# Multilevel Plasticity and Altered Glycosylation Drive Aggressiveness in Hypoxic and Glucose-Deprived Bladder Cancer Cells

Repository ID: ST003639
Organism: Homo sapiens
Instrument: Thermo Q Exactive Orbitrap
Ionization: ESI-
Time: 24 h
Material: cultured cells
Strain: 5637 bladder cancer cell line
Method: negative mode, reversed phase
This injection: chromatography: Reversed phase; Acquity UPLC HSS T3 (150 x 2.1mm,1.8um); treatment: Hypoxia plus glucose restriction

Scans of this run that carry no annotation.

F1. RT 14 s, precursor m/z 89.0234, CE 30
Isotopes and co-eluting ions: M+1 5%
m/z|Relative intensity
89.0233|999
71.0126|48
76.2605|31
65.1246|29
63.8740|23
53.5940|23
66.2086|23

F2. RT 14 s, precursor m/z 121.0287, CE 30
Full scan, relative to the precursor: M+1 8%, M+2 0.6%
m/z|Relative intensity
121.0286|999
93.0337|25
109.6361|23
71.0955|22
81.4097|20
69.4955|19
56.4280|18
55.1062|18

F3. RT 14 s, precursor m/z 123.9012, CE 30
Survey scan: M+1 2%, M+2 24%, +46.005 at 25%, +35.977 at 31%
m/z|Relative intensity
87.9242|999
78.9971|126
123.9016|122
105.9352|94
112.0129|67
62.9818|62

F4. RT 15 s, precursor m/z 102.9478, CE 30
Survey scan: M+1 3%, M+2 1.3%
m/z|Relative intensity
87.9242|999
59.0126|308
57.0336|140

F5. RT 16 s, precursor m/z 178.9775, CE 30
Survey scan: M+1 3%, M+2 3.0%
m/z|Relative intensity
134.9873|999
90.9971|804
178.9776|122

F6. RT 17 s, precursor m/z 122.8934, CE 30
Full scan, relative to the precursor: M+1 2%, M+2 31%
m/z|Relative intensity
122.8936|999
78.9970|712
87.9242|416
94.9920|200
95.0127|106

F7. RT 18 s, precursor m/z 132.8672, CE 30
m/z|Relative intensity
132.8671|999
106.4807|45

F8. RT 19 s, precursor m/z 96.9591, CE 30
m/z|Relative intensity
96.9591|999
78.9579|136
79.9563|57

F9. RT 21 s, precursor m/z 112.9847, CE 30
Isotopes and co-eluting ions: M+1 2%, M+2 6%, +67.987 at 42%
m/z|Relative intensity
68.9946|999

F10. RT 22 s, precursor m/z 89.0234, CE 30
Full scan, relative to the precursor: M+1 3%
m/z|Relative intensity
89.0233|999
71.0126|34
80.5914|28
71.5504|24

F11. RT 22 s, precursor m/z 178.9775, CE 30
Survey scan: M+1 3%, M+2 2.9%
m/z|Relative intensity
134.9873|999
90.9971|690
178.9777|92

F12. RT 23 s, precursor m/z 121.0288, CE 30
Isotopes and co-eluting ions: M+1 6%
m/z|Relative intensity
121.0287|999
93.0338|41
118.9616|29
58.9905|22

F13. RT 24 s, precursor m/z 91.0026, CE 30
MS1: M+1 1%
m/z|Relative intensity
74.7576|999
56.1150|891

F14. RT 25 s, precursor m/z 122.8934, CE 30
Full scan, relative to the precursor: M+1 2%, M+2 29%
m/z|Relative intensity
122.8930|999
78.9970|840
87.9241|561
94.9918|158
95.0129|112
98.9343|105

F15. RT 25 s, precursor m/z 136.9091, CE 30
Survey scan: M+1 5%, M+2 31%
m/z|Relative intensity
92.9190|999
93.0335|201
108.0209|65
87.9244|47
92.9926|42

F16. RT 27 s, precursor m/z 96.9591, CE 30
m/z|Relative intensity
96.9591|999
78.9579|129
79.9562|59

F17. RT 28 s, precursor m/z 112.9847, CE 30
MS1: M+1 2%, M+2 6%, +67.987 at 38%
m/z|Relative intensity
68.9946|999

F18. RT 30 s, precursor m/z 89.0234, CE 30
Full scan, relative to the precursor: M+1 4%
m/z|Relative intensity
89.0234|999
71.0126|43
66.9700|34
86.9421|34
86.8966|30

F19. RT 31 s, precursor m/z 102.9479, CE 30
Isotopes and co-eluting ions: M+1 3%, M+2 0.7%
m/z|Relative intensity
87.9242|999
59.0126|207
86.9631|144
50.9942|127
68.0217|126

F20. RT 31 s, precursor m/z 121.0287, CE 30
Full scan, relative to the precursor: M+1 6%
m/z|Relative intensity
121.0286|999
93.0335|66
97.0960|30
78.9945|29

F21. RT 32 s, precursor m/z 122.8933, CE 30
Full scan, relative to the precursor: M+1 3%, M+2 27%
m/z|Relative intensity
122.8935|999
78.9970|925
94.9921|480
87.9243|240
95.0128|187
105.9347|170
55.9417|100

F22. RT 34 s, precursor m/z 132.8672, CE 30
m/z|Relative intensity
132.8671|999
103.9191|68
100.1846|40
125.3416|40
66.4532|39
69.4411|36
87.8703|36

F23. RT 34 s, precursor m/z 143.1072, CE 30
m/z|Relative intensity
143.1075|999
125.8723|187
92.6280|155
124.6374|106
75.6858|98
129.3752|96
94.5697|95
81.3946|84
57.2386|75

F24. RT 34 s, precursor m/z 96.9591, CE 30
m/z|Relative intensity
96.9591|999
78.9579|130
79.9562|51

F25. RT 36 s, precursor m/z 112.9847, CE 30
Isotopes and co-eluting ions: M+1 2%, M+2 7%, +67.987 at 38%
m/z|Relative intensity
68.9946|999

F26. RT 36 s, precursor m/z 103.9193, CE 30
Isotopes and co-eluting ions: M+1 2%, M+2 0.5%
m/z|Relative intensity
103.9193|999
87.9240|40
73.4906|21
58.1124|17
60.5149|14

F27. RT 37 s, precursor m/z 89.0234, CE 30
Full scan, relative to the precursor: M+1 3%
m/z|Relative intensity
89.0233|999
71.0126|29
71.1195|25
59.0124|23
64.1099|21
54.2958|21
50.0910|20
50.8240|20
58.5400|20

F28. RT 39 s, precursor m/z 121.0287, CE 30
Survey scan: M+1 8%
m/z|Relative intensity
121.0287|999
93.0335|121
96.1120|25
102.9247|24

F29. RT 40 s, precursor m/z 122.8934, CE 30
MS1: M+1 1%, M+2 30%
m/z|Relative intensity
122.8935|999
78.9970|288
94.9917|245
95.0131|222
105.9349|218
87.9244|171
113.9293|112
61.0040|102
57.0049|96
57.0512|96

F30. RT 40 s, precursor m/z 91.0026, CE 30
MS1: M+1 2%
m/z|Relative intensity
69.0483|999
63.4049|979
52.3127|867
60.3420|839
53.3526|704
